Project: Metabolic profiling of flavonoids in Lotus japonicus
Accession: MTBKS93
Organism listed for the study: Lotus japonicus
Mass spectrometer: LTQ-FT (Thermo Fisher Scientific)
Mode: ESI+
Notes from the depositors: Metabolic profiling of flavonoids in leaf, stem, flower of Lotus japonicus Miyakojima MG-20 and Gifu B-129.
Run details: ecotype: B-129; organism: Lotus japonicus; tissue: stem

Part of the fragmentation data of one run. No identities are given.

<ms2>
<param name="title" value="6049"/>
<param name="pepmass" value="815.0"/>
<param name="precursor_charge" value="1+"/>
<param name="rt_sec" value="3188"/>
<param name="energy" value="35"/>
<MZ>242.0 244.0 343.9 344.9 345.9 347.7 347.9 437.9 438.9 439.9 440.7 440.9 441.9 455.6 457.3 531.9 533.9 616.9 619.0</MZ>
<I>10 5 19 4 17 5 5 94 16 100 10 11 19 5 5 15 14 5 5</I>
</ms2>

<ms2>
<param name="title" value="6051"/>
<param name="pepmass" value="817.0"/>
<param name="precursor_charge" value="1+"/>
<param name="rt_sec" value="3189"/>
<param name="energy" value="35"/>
<MZ>241.9 243.9 342.0 343.9 344.8 345.9 347.8 348.0 437.9 438.8 439.8 440.8 441.8 442.8 443.9 457.6 457.8 459.1 533.7 534.0 534.8 535.9 618.9 619.2 620.0 688.2 800.9</MZ>
<I>4 6 4 8 4 12 7 6 34 8 100 27 46 5 6 5 4 5 8 13 3 8 6 4 3 3 4</I>
</ms2>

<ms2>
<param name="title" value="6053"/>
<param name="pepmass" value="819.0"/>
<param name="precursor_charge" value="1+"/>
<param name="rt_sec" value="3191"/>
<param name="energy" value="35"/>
<MZ>242.0 244.0 343.8 345.9 346.8 347.8 348.0 437.9 438.9 439.9 440.9 441.9 442.9 443.9 457.2 457.7 459.1 531.7 531.9 533.9 534.9 535.9 536.9 537.8 619.0 620.9</MZ>
<I>7 6 6 14 4 14 14 21 5 90 20 100 16 19 3 3 4 4 4 16 3 8 3 5 7 8</I>
</ms2>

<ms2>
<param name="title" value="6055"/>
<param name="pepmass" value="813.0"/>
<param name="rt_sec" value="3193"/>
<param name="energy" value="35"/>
<MZ>242.0 308.1 343.9 345.9 437.9 438.9 439.9 455.5 531.9 533.9 617.1 666.7 680.3 680.7 681.2 723.2 736.3 736.8 737.3 737.8 738.2 788.8 789.2 789.5 793.9 794.4 802.7 803.4</MZ>
<I>8 4 17 11 100 11 54 6 12 8 4 9 16 26 13 9 12 20 65 27 12 17 6 5 4 6 31 7</I>
</ms2>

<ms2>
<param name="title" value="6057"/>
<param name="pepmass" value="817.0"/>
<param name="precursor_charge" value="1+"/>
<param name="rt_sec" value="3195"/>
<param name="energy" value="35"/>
<MZ>241.9 243.9 343.9 345.8 347.8 437.9 438.9 439.8 440.9 441.9 442.8 444.0 531.9 533.9 534.9 535.6 535.9 617.0 618.7 619.0</MZ>
<I>9 4 9 17 7 44 12 100 15 42 6 5 6 14 3 5 5 4 3 5</I>
</ms2>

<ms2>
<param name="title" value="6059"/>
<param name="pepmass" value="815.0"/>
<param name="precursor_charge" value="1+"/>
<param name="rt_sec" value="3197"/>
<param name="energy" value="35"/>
<MZ>242.0 244.0 341.9 343.9 345.9 437.9 438.9 439.9 440.9 441.9 455.4 457.4 531.9 533.9 617.0 619.0</MZ>
<I>10 4 4 17 14 100 15 83 9 11 4 4 12 11 6 5</I>
</ms2>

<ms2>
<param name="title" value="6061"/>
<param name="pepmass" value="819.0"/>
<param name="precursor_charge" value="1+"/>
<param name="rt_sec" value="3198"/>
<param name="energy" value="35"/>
<MZ>242.0 244.0 343.9 345.9 346.6 347.9 349.9 437.6 437.8 438.0 438.9 439.8 440.9 441.9 442.9 443.9 459.4 460.5 533.7 533.9 534.9 535.6 535.9 537.8 620.0 620.7 786.8 808.6</MZ>
<I>13 5 5 11 5 18 4 5 7 10 9 97 22 100 20 29 6 5 11 14 7 10 11 5 5 4 7 4</I>
</ms2>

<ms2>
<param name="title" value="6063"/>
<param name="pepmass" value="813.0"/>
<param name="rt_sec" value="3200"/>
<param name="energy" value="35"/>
<MZ>241.9 343.8 344.0 345.8 437.8 438.6 438.9 439.8 531.9 533.8 616.9 619.0 666.8 679.7 680.2 680.6 680.9 681.2 689.5 723.3 723.5 728.9 736.6 737.3 738.3 788.7 802.3 802.8</MZ>
<I>6 14 14 9 100 5 5 56 15 10 5 6 10 14 14 20 21 13 5 6 8 5 21 67 6 20 12 41</I>
</ms2>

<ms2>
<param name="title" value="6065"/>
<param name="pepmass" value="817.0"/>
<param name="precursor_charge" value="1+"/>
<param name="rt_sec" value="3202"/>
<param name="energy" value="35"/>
<MZ>241.9 243.9 343.8 344.1 345.9 346.8 347.9 437.9 438.8 439.8 440.8 441.8 442.8 443.8 444.0 457.3 457.7 531.7 533.8 534.9 535.9 618.9 621.0</MZ>
<I>8 7 12 5 18 5 9 41 14 100 19 52 4 4 3 4 5 3 13 5 8 8 4</I>
</ms2>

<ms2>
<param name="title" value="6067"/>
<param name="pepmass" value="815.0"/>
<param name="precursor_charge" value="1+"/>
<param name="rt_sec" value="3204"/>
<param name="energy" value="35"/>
<MZ>242.0 244.0 343.9 345.9 346.9 347.8 403.9 437.9 439.0 439.9 440.9 441.8 457.5 531.9 533.9 535.7 535.9 618.8 720.7</MZ>
<I>6 5 14 13 3 4 4 59 14 100 9 22 3 6 14 3 4 7 3</I>
</ms2>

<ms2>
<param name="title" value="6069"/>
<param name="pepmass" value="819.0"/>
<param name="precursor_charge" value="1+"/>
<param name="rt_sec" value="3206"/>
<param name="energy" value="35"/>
<MZ>241.9 243.9 343.9 345.8 347.8 437.9 438.8 439.0 439.8 440.7 441.0 441.9 442.9 443.9 457.3 457.6 459.5 459.7 533.9 534.8 535.9 536.3 537.0 537.9 619.0 620.7 621.0 622.1</MZ>
<I>6 7 7 19 10 20 6 4 98 13 16 100 15 17 4 5 4 4 13 4 12 3 3 4 6 3 8 3</I>
</ms2>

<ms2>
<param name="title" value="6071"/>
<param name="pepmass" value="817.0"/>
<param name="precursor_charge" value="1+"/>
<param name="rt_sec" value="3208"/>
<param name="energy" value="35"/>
<MZ>241.9 244.0 343.9 345.8 347.9 437.9 438.9 439.9 440.9 441.9 442.9 443.8 457.5 531.8 533.9 535.8 617.0 619.0</MZ>
<I>8 4 10 16 6 42 10 100 17 41 5 3 4 7 14 5 3 5</I>
</ms2>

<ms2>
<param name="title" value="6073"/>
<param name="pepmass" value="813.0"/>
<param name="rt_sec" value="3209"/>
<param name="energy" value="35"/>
<MZ>241.9 343.9 345.9 437.9 439.0 440.0 531.9 533.9 617.1 666.3 666.7 680.2 680.8 681.2 681.7 722.8 723.3 736.8 737.2 737.8 738.3 788.3 788.7 789.3 789.7 794.0 802.2 802.9</MZ>
<I>6 16 5 86 11 43 10 6 5 10 6 33 33 16 5 6 11 68 100 30 10 10 17 9 5 11 33 37</I>
</ms2>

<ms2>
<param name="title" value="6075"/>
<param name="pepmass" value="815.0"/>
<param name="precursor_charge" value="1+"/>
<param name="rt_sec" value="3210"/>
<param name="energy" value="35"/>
<MZ>242.0 244.0 343.9 346.0 438.0 438.9 439.9 440.9 441.9 455.4 457.6 531.9 533.9 617.0 619.0</MZ>
<I>9 3 17 12 100 14 84 9 9 4 4 11 10 5 4</I>
</ms2>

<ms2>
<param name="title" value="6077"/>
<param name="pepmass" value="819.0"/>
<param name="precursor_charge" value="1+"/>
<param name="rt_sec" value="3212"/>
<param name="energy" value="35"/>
<MZ>242.1 244.0 344.0 345.9 347.9 438.0 438.9 439.9 440.9 441.9 442.9 443.9 457.6 533.9 534.9 535.9 619.1 620.9 621.1</MZ>
<I>6 6 6 16 12 18 5 100 17 72 12 10 5 12 3 9 5 4 4</I>
</ms2>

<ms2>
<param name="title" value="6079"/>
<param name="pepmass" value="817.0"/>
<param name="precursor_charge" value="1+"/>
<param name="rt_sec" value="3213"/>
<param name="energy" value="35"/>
<MZ>242.0 244.0 343.9 345.9 347.9 437.9 438.9 439.9 440.9 441.9 442.9 443.9 455.4 457.5 531.9 533.9 536.0 619.0</MZ>
<I>9 4 7 14 4 31 8 100 14 37 3 4 3 3 5 11 5 5</I>
</ms2>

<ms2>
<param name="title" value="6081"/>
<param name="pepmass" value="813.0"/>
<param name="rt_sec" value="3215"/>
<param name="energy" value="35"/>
<MZ>241.9 343.9 345.9 437.9 438.9 439.9 531.9 533.9 666.2 666.8 667.1 679.8 680.2 680.8 681.2 723.4 736.3 736.8 737.3 738.3 788.8 789.1 789.3 794.2 794.8 802.3 802.8 803.3</MZ>
<I>8 13 6 80 8 48 9 6 4 7 5 8 12 29 12 9 10 23 100 7 17 6 7 6 4 11 31 7</I>
</ms2>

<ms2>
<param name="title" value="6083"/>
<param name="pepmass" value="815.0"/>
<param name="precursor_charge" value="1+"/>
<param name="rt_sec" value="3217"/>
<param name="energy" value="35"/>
<MZ>241.7 242.1 243.0 343.8 345.9 347.9 402.0 438.0 439.0 439.9 440.9 441.9 456.4 457.0 457.5 531.9 533.9 535.9 616.9 617.1 619.1 621.1 797.3</MZ>
<I>4 12 5 18 23 6 4 54 21 100 15 22 4 4 8 10 15 3 4 3 7 3 3</I>
</ms2>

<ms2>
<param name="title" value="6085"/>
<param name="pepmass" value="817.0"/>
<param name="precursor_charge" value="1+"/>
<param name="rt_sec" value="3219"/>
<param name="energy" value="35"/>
<MZ>242.0 244.1 343.9 346.0 348.0 437.9 439.0 439.9 440.9 441.9 442.9 457.3 457.6 531.8 533.9 535.9 619.0</MZ>
<I>7 4 11 15 5 42 7 100 17 29 4 3 4 7 13 4 5</I>
</ms2>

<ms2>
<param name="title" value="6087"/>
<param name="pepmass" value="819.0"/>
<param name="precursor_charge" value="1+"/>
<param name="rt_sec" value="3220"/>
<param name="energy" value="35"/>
<MZ>242.0 244.0 343.6 343.9 345.9 347.9 349.9 437.9 438.9 439.9 440.9 441.9 442.9 443.7 443.9 457.6 459.3 459.6 533.9 534.8 535.5 535.9 618.7 619.0 620.1 621.0 736.2</MZ>
<I>7 7 3 6 23 16 5 15 5 97 21 100 16 15 15 5 4 4 10 4 5 9 4 4 3 5 5</I>
</ms2>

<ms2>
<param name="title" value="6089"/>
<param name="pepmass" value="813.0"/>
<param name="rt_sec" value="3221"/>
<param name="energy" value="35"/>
<MZ>242.1 343.9 438.0 439.0 439.9 531.9 533.9 617.0 666.2 666.8 680.3 680.8 681.3 722.8 723.2 728.2 736.3 736.8 737.2 737.8 788.3 788.8 789.3 793.8 794.3 801.8 802.3 802.8</MZ>
<I>7 8 78 10 23 10 4 5 7 6 30 29 11 9 7 5 22 100 76 23 15 17 9 6 5 9 36 22</I>
</ms2>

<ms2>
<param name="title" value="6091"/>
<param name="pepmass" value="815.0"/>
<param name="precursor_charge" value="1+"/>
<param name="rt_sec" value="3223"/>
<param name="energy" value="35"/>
<MZ>241.8 243.9 341.8 342.0 343.9 345.9 347.9 437.9 438.7 438.9 439.9 440.6 441.0 441.9 455.0 455.3 455.5 457.2 531.8 533.0 533.9 535.9 616.7 617.0 618.9</MZ>
<I>9 3 3 5 17 19 5 82 10 15 100 7 6 28 4 3 4 3 14 3 18 9 4 8 6</I>
</ms2>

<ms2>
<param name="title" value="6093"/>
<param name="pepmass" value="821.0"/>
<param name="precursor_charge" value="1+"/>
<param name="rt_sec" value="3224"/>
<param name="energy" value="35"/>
<MZ>242.1 244.0 344.0 345.9 347.9 348.9 349.9 437.9 439.9 440.9 441.9 442.8 443.8 445.0 459.3 461.4 533.8 535.8 536.8 537.9 620.8 621.1 622.0</MZ>
<I>3 4 3 9 15 4 5 4 47 10 100 13 43 6 3 4 4 11 6 8 4 5 4</I>
</ms2>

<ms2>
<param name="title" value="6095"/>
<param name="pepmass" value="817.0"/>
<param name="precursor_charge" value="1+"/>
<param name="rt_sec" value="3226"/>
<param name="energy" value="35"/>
<MZ>241.8 241.9 243.9 343.9 345.9 346.9 347.9 437.9 438.9 439.9 440.8 441.9 442.9 443.8 457.7 531.9 533.9 534.8 535.8 536.0 616.9 619.0</MZ>
<I>5 8 4 8 18 3 8 36 11 100 20 55 4 4 4 6 12 4 8 6 4 7</I>
</ms2>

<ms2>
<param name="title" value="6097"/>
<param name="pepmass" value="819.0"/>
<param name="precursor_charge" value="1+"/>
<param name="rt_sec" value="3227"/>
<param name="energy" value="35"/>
<MZ>241.9 242.1 243.8 345.9 347.7 347.9 348.8 437.8 438.8 439.8 440.9 441.9 442.9 443.9 457.4 457.7 533.8 535.8 536.0 537.7 537.9 619.2 620.2 620.9 671.7 786.2 786.7 800.8</MZ>
<I>6 6 9 26 7 8 7 16 5 84 31 100 25 34 8 6 13 7 7 5 5 4 9 6 6 4 4 7</I>
</ms2>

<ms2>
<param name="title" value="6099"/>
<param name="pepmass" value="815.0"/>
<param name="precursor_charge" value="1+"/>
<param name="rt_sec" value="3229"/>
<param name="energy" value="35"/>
<MZ>241.9 343.9 345.9 347.8 437.9 438.8 439.8 440.9 441.8 455.6 457.1 457.4 531.8 533.8 617.0 619.0</MZ>
<I>8 15 17 3 93 15 100 10 26 6 4 5 11 12 5 8</I>
</ms2>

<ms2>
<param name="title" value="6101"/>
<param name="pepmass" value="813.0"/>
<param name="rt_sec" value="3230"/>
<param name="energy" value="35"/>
<MZ>242.0 308.0 343.9 345.9 437.9 438.9 439.8 455.6 531.9 533.8 534.0 616.9 666.1 666.7 679.7 680.7 681.3 723.3 736.3 737.2 737.7 738.3 788.8 789.3 794.0 794.3 802.7 803.2</MZ>
<I>8 4 17 9 83 10 52 4 11 6 6 4 5 8 8 27 13 10 11 100 36 6 23 6 4 4 37 8</I>
</ms2>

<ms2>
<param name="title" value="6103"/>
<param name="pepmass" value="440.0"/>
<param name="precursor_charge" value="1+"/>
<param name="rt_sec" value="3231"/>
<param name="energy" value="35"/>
<MZ>180.0 181.0 199.9 201.9 214.0 227.8 242.0 242.9 243.9 244.9 259.9 261.9 316.9 318.8 343.9 344.9 345.9 347.0 347.9 354.9 403.9</MZ>
<I>30 5 8 3 4 3 68 14 36 4 7 5 3 4 8 6 100 17 10 6 9</I>
</ms2>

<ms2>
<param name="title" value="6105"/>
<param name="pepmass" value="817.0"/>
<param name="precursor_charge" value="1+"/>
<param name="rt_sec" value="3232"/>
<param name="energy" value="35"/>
<MZ>242.0 244.0 343.9 345.9 348.0 438.0 439.0 439.9 440.9 441.9 442.8 443.0 443.9 457.4 531.9 533.9 534.9 535.7 535.9 619.0</MZ>
<I>8 5 9 15 5 42 10 100 15 35 5 4 4 4 5 16 3 4 4 5</I>
</ms2>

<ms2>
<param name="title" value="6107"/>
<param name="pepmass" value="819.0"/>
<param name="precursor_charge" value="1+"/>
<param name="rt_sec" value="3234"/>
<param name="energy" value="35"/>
<MZ>242.0 244.0 259.8 343.9 345.9 346.9 347.9 349.9 437.9 438.9 439.9 440.9 441.9 442.9 443.9 444.1 445.8 457.8 459.6 533.9 534.9 535.9 536.8 538.0 619.0 619.9 620.9 622.0</MZ>
<I>9 11 4 7 14 6 20 5 15 7 89 30 100 20 23 18 3 6 5 10 6 15 4 6 5 4 5 4</I>
</ms2>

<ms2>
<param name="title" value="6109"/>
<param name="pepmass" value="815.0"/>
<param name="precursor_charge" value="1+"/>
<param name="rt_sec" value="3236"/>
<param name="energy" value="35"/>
<MZ>242.0 244.0 343.9 345.9 437.9 438.9 439.9 440.9 441.8 455.2 457.2 531.9 533.8 535.7 535.9 617.0 619.0</MZ>
<I>12 3 14 15 92 14 100 9 24 4 3 12 14 3 3 5 5</I>
</ms2>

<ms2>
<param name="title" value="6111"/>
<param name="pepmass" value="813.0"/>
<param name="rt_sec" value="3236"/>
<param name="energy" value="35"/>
<MZ>242.0 343.9 345.9 437.9 438.8 439.9 531.7 532.0 533.9 666.9 679.7 680.2 680.7 681.1 681.3 723.3 736.1 736.3 737.1 737.7 738.3 788.9 789.2 789.9 793.8 794.4 802.7 803.4</MZ>
<I>11 15 9 100 13 70 12 16 8 14 10 16 43 13 14 8 9 9 87 36 9 23 11 6 8 8 48 10</I>
</ms2>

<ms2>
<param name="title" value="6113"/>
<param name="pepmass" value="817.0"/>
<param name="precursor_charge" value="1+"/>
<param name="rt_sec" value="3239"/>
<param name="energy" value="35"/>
<MZ>242.0 243.9 343.9 346.0 347.9 437.9 438.9 439.9 440.9 441.8 442.8 443.0 443.9 457.1 457.5 532.0 533.9 535.9 619.0</MZ>
<I>6 4 8 16 9 35 10 100 18 54 5 5 8 3 4 6 14 6 3</I>
</ms2>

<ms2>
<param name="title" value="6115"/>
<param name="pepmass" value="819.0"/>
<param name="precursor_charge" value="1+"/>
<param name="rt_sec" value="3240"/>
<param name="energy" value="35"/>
<MZ>241.9 244.0 343.9 345.9 347.9 437.9 438.9 439.9 440.9 441.8 442.8 443.6 443.9 457.6 459.4 533.9 534.9 535.8 536.0 537.9 619.0 621.0</MZ>
<I>8 8 7 24 13 16 7 100 19 85 16 10 16 3 5 13 3 10 8 3 5 7</I>
</ms2>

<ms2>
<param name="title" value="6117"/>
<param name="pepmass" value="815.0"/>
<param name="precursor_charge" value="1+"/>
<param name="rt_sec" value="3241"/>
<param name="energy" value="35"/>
<MZ>241.9 243.9 244.1 341.9 343.9 344.8 345.8 347.8 437.9 438.8 439.9 440.9 441.9 455.4 455.7 457.2 457.5 531.9 533.9 617.0 618.9 619.1</MZ>
<I>12 5 4 4 22 3 18 4 90 12 100 11 27 4 4 4 5 14 15 5 5 5</I>
</ms2>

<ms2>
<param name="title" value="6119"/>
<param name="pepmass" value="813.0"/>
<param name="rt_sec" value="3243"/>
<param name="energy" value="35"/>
<MZ>242.0 343.9 346.0 438.0 438.9 439.9 531.9 533.9 617.0 618.9 666.8 679.6 680.4 680.7 681.3 723.3 723.4 728.3 728.8 736.3 737.2 737.8 788.8 789.3 793.8 794.3 802.2 802.8</MZ>
<I>8 15 7 100 12 53 13 6 5 5 10 5 21 33 11 7 8 6 5 10 93 40 22 8 5 8 13 33</I>
</ms2>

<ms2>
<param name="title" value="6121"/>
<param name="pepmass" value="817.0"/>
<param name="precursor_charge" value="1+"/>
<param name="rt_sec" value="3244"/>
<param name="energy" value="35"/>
<MZ>242.0 244.0 343.9 345.9 347.9 437.9 438.8 439.0 439.9 440.9 441.9 442.9 443.9 457.5 531.8 533.9 534.9 535.8 619.0 620.9</MZ>
<I>9 5 11 14 5 48 9 8 100 19 45 4 4 5 6 15 3 6 6 4</I>
</ms2>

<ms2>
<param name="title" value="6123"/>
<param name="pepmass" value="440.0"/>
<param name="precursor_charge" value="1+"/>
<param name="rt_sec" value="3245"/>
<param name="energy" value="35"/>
<MZ>165.9 180.1 181.0 199.7 199.9 202.0 242.0 243.0 244.0 259.9 261.8 340.0 343.9 344.9 345.9 346.9 347.9 355.0 401.9 404.0</MZ>
<I>3 32 4 4 5 4 64 12 25 4 4 4 5 9 100 10 6 4 4 9</I>
</ms2>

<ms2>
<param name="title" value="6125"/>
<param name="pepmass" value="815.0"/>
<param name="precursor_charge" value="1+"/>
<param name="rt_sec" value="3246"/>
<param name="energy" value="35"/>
<MZ>241.8 242.0 243.8 244.1 341.6 343.8 344.0 346.0 348.0 438.0 438.9 439.1 439.9 440.5 440.9 442.0 455.2 531.8 532.1 533.1 533.8 534.0 535.8 549.9 617.0 619.1 790.8 796.3</MZ>
<I>5 6 4 6 6 12 12 24 6 59 15 13 100 6 13 27 5 6 7 7 7 6 7 4 6 7 5 5</I>
</ms2>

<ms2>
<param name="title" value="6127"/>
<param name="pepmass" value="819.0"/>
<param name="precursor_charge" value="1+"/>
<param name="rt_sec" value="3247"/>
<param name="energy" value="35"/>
<MZ>242.0 244.0 344.0 345.9 347.9 437.9 439.0 439.9 440.9 441.9 442.8 443.8 457.5 459.5 459.8 533.9 535.8 536.9 619.0 620.9 621.1</MZ>
<I>6 6 6 17 12 18 4 100 16 88 12 14 4 5 3 11 11 3 4 4 4</I>
</ms2>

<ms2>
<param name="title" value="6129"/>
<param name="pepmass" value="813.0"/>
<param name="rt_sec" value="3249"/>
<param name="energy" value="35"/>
<MZ>241.9 343.8 345.9 437.9 438.9 439.9 455.7 531.9 533.9 617.0 666.3 666.7 679.9 680.2 680.8 681.3 723.3 723.5 736.3 736.8 737.3 737.8 788.8 789.2 794.3 794.5 802.8 803.3</MZ>
<I>6 14 9 84 9 47 6 11 8 6 5 7 12 20 39 9 6 10 12 22 100 33 19 5 5 5 33 11</I>
</ms2>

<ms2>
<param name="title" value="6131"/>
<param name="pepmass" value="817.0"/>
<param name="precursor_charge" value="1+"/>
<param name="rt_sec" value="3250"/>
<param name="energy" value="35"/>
<MZ>242.0 244.0 343.9 346.0 347.9 437.9 439.0 439.9 440.9 441.9 442.9 457.3 531.9 533.9 535.9 619.0</MZ>
<I>8 4 10 17 5 45 8 100 16 33 4 4 6 14 5 5</I>
</ms2>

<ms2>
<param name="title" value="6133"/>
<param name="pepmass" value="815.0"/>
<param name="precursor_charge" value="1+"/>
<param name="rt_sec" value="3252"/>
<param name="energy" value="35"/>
<MZ>242.0 244.0 342.0 343.9 345.9 438.0 438.9 439.9 440.9 441.9 455.3 455.6 457.5 531.9 532.9 533.9 617.0 619.0</MZ>
<I>9 3 3 17 14 100 15 94 10 10 3 3 4 13 3 13 5 5</I>
</ms2>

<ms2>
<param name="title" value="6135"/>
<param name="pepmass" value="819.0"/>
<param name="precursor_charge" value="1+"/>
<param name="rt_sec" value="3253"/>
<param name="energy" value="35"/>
<MZ>242.0 244.0 343.9 345.9 347.9 437.9 439.0 439.9 440.9 441.9 442.9 443.9 457.2 459.4 533.9 535.0 535.9 619.0 621.0</MZ>
<I>6 6 8 18 13 19 5 100 19 93 14 13 4 4 13 3 12 5 5</I>
</ms2>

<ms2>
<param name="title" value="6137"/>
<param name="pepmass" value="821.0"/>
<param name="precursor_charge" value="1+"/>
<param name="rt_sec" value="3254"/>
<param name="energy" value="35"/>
<MZ>242.0 244.0 343.9 345.9 347.9 349.9 437.9 439.9 440.9 441.8 442.9 443.8 444.9 459.4 533.9 535.9 536.9 537.9 619.0 620.7 621.0</MZ>
<I>6 6 3 11 17 5 4 54 13 100 19 39 6 4 7 11 3 5 4 3 4</I>
</ms2>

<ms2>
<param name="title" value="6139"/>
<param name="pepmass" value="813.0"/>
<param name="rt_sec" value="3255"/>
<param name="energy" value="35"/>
<MZ>242.0 341.9 343.6 343.9 345.9 437.9 438.9 439.9 455.6 531.8 533.9 666.7 680.2 680.8 681.2 722.8 723.3 736.6 737.3 738.3 788.7 789.2 794.2 794.9 795.4 802.3 802.8 803.3</MZ>
<I>8 5 6 16 7 87 11 47 5 10 6 8 16 43 13 6 10 27 100 9 22 12 9 4 5 12 57 6</I>
</ms2>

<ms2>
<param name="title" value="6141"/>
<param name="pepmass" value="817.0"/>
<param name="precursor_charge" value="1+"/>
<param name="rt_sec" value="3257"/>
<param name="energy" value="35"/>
<MZ>242.0 244.0 343.9 345.9 347.9 437.9 438.9 439.9 440.9 441.9 442.9 457.5 531.9 533.9 534.9 535.9 619.0</MZ>
<I>6 4 9 17 6 44 9 100 14 34 4 4 6 13 3 4 6</I>
</ms2>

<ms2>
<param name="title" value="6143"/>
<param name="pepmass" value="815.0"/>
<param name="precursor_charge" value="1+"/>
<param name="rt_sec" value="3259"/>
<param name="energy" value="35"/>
<MZ>242.0 244.0 341.9 343.9 345.9 437.9 438.9 439.9 440.9 441.9 455.5 457.5 531.9 533.9 617.0 619.0</MZ>
<I>9 4 4 18 14 100 14 87 10 8 4 4 11 10 6 4</I>
</ms2>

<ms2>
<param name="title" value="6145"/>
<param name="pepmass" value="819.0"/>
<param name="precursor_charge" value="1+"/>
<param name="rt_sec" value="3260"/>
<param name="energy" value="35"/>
<MZ>242.0 244.0 343.8 345.8 347.9 349.8 403.9 437.9 438.9 439.8 440.8 441.8 442.9 443.8 445.0 459.3 459.4 533.9 534.8 535.7 535.9 537.9 538.9 619.1 621.0 786.8</MZ>
<I>8 8 5 13 14 4 4 20 11 93 23 100 20 23 3 5 5 15 5 9 11 4 4 6 6 3</I>
</ms2>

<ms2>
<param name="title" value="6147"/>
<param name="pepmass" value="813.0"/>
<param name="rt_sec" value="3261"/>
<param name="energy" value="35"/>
<MZ>241.9 343.9 345.9 346.1 437.9 438.9 439.9 531.9 533.9 616.9 618.9 679.7 680.2 680.4 680.7 681.2 723.3 736.4 736.9 737.3 737.8 738.2 788.8 789.2 794.3 802.3 802.7 803.3</MZ>
<I>10 18 9 6 100 13 60 11 7 11 6 10 12 14 42 16 12 8 35 82 34 13 20 12 6 17 30 11</I>
</ms2>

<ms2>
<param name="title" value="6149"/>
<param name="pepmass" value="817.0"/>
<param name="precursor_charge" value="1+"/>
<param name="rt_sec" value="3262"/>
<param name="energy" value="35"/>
<MZ>242.0 243.9 343.9 345.9 347.9 437.9 438.9 439.9 440.9 441.9 442.9 443.8 457.6 458.2 458.8 531.7 533.9 534.8 535.8 619.0 621.0</MZ>
<I>11 8 14 22 12 35 10 100 24 54 5 9 6 3 3 5 16 4 12 4 5</I>
</ms2>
